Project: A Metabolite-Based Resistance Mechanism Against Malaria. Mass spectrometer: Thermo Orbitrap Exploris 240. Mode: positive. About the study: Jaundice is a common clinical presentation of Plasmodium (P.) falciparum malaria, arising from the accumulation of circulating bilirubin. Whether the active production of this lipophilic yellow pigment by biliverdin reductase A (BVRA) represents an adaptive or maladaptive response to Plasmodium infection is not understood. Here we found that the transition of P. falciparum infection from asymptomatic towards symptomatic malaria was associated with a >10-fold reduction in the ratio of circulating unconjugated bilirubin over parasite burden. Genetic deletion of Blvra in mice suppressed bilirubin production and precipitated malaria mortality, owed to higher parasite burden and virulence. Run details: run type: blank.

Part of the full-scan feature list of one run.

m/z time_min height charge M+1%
377.3257 12.60 9.9e3 - -
322.8679 12.60 9.6e3 - -
100.9667 12.62 1.2e4 - -
332.2061 12.62 1.1e4 - -
96.0805 12.62 1.1e4 - -
202.9150 12.63 1.0e4 - -
480.3339 12.65 1.1e4 - -
167.0811 12.66 1.0e4 - -
332.8793 12.68 1.1e4 - -
226.9510 12.69 1.0e4 - -
852.3033 12.71 1.4e4 - -
177.1132 12.71 1.1e4 - -
117.1383 12.72 5.3e4 - -
218.9778 12.75 1.2e4 - -
361.3649 12.79 9.5e3 - -
852.4724 12.80 1.5e4 - -
112.0503 12.80 1.0e4 - -
181.1695 12.80 9.7e3 - -
354.2477 12.83 1.3e4 - -
332.8726 12.83 1.3e4 - -
394.3415 12.83 1.0e4 - -
176.9518 12.83 9.9e3 - -
341.9036 12.85 1.3e4 - -
157.1695 12.85 9.5e3 - -
158.9610 12.86 9.5e3 - -
184.0277 12.88 9.7e3 - -
354.9312 12.89 1.4e4 - -
354.2842 12.89 1.1e4 - -
270.1905 12.89 1.0e4 - -
183.9444 12.91 9.6e3 - -
254.1593 12.92 1.6e4 - -
387.8349 12.92 1.4e4 - -
129.9788 12.92 1.1e4 - -
282.9044 12.94 1.3e4 - -
202.9983 12.94 1.2e4 - -
330.2268 12.94 1.0e4 - -
284.1697 12.94 9.7e3 - -
527.4335 12.95 1.5e4 - -
173.1069 12.95 9.9e3 - -
300.8771 12.97 1.3e4 - -
293.8844 12.97 1.0e4 - -
288.1799 12.97 9.8e3 - -
101.0706 12.98 1.0e4 - -
214.1797 12.98 9.8e3 - -
144.1016 13.03 1.3e4 - -
279.0825 13.04 3.6e4 - -
265.0909 13.04 2.6e4 - -
156.1127 13.04 1.7e4 - -
223.1536 13.04 1.5e4 - -
383.2520 13.04 1.2e4 - -
352.2449 13.04 1.2e4 - -
346.2216 13.04 1.2e4 - -
374.0306 13.04 1.2e4 - -
377.2282 13.04 1.1e4 - -
266.1511 13.04 1.0e4 - -
146.1648 13.06 6.3e4 - -
225.1024 13.06 4.8e4 - -
283.0637 13.06 3.7e4 - -
306.0433 13.06 3.5e4 - -
219.0944 13.06 3.2e4 - -
145.0968 13.06 2.8e4 - -
263.0819 13.06 2.6e4 - -
164.1121 13.06 2.3e4 - -
183.1429 13.06 2.1e4 - -
306.1173 13.06 1.9e4 - -
285.0589 13.06 1.6e4 - -
287.0729 13.06 1.4e4 - -
331.1175 13.06 1.3e4 - -
126.9893 13.06 1.2e4 - -
286.2370 13.06 1.2e4 - -
186.1120 13.06 1.1e4 - -
182.1357 13.07 6.3e4 - -
284.0615 13.07 3.8e4 - -
272.2328 13.07 3.0e4 - -
128.0703 13.07 2.9e4 - -
241.0764 13.07 1.7e4 - -
185.1100 13.07 1.7e4 - -
305.0453 13.07 1.6e4 - -
137.0455 13.07 1.5e4 - -
91.0524 13.07 1.1e4 - -
172.1060 13.07 9.7e3 - -
274.0327 13.09 1.3e4 - -
170.0960 13.09 9.6e3 - -
426.3053 13.10 1.3e4 - -
226.1296 13.14 2.3e4 - -
208.0389 13.14 1.9e4 - -
306.8940 13.15 1.3e4 - -
144.1016 13.17 1.1e4 - -
171.0074 13.18 1.2e4 - -
202.9150 13.18 1.2e4 - -
332.8726 13.18 1.1e4 - -
168.0158 13.20 3.0e4 - -
183.0197 13.20 1.0e4 - -
101.0706 13.20 1.0e4 - -
202.9983 13.21 1.4e4 - -
387.8350 13.21 1.1e4 - -
270.1905 13.21 1.0e4 - -
327.0074 13.21 1.0e4 - -
329.0044 13.21 9.9e3 - -
350.8454 13.23 1.0e4 - -
304.8954 13.24 1.1e4 - -
84.0635 13.27 1.0e4 - -
368.8644 13.27 9.6e3 - -
80.9476 13.29 1.5e4 - -
394.3417 13.29 1.2e4 - -
425.3657 13.29 1.1e4 - -
314.2681 13.29 1.1e4 - -
280.2112 13.29 9.8e3 - -
288.9215 13.30 1.6e4 - -
172.1692 13.30 1.2e4 - -
199.9876 13.30 1.0e4 - -
352.3049 13.32 1.1e4 - -
253.1641 13.32 9.9e3 - -
841.2782 13.34 1.4e4 - -
304.1748 13.34 9.7e3 - -
368.2190 13.37 3.0e4 - -
198.1596 13.37 1.4e4 - -
184.1440 13.37 1.2e4 - -
306.8940 13.37 1.1e4 - -
332.2060 13.37 1.0e4 - -
256.0555 13.38 5.5e4 - -
146.1649 13.38 5.4e4 - -
263.0820 13.38 5.2e4 - -
237.0849 13.38 4.8e4 - -
152.1293 13.38 4.2e4 - -
197.0964 13.38 3.6e4 - -
247.1082 13.38 3.4e4 - -
278.0373 13.38 3.4e4 - -
255.0577 13.38 3.2e4 - -
89.0973 13.38 2.5e4 - -
259.0667 13.38 2.5e4 - -
352.2451 13.38 1.9e4 - -
147.1125 13.38 1.5e4 - -
362.1755 13.38 1.4e4 - -
156.1128 13.38 1.3e4 - -
399.0068 13.38 1.2e4 - -
268.0086 13.38 1.2e4 - -
331.1175 13.38 1.0e4 - -
246.0266 13.40 2.4e4 - -
250.1771 13.40 2.3e4 - -
277.0394 13.40 2.0e4 - -
257.0529 13.40 1.9e4 - -
375.3042 13.40 1.7e4 - -
251.0765 13.40 1.5e4 - -
266.1512 13.40 1.3e4 - -
245.0288 13.40 1.2e4 - -
198.1484 13.41 1.2e4 - -
71.0602 13.41 1.0e4 - -
436.3986 13.41 9.6e3 - -
188.2117 13.43 2.0e4 - -
127.1227 13.43 1.3e4 - -
195.1851 13.43 1.1e4 - -
212.2117 13.44 9.9e3 - -
316.2111 13.46 1.1e4 - -
184.0277 13.46 1.1e4 - -
381.3396 13.47 1.2e4 - -
644.4928 13.47 9.8e3 - -
890.7034 13.49 1.4e4 - -
330.2633 13.49 9.9e3 - -
185.1280 13.50 1.2e4 - -
112.0503 13.50 1.1e4 - -
288.1799 13.50 9.6e3 - -
293.0086 13.52 2.7e4 - -
328.0181 13.52 2.6e4 - -
890.8804 13.52 2.3e4 - -
248.0477 13.52 2.2e4 - -
250.0442 13.52 1.7e4 - -
305.9622 13.52 1.6e4 - -
368.9706 13.52 1.6e4 - -
144.0652 13.52 1.2e4 - -
290.1956 13.52 1.0e4 - -
346.9888 13.53 2.0e4 - -
98.0598 13.53 1.3e4 - -
304.9643 13.53 1.3e4 - -
271.0266 13.53 1.1e4 - -
276.1952 13.53 1.0e4 - -
469.3917 13.53 9.9e3 - -
248.0415 13.55 5.2e4 - -
377.3257 13.55 1.0e4 - -
367.2680 13.55 9.9e3 - -
227.1220 13.56 1.2e4 - -
139.0863 13.56 1.1e4 - -
365.3447 13.56 9.9e3 - -
332.2060 13.58 1.2e4 - -
300.8772 13.58 1.0e4 - -
314.9428 13.59 1.8e4 - -
616.1752 13.59 1.2e4 - -
325.2478 13.59 1.1e4 - -
144.1016 13.61 1.1e4 - -
199.9876 13.61 1.0e4 - -
204.0870 13.63 1.8e4 - -
346.2217 13.63 1.1e4 - -
230.1746 13.63 1.1e4 - -
282.2210 13.63 1.0e4 - -
307.8918 13.64 1.7e4 - -
282.9043 13.64 1.2e4 - -
214.1797 13.64 1.1e4 - -
195.9930 13.64 1.1e4 - -
218.2222 13.66 3.2e4 - -
185.0229 13.66 2.8e4 - -
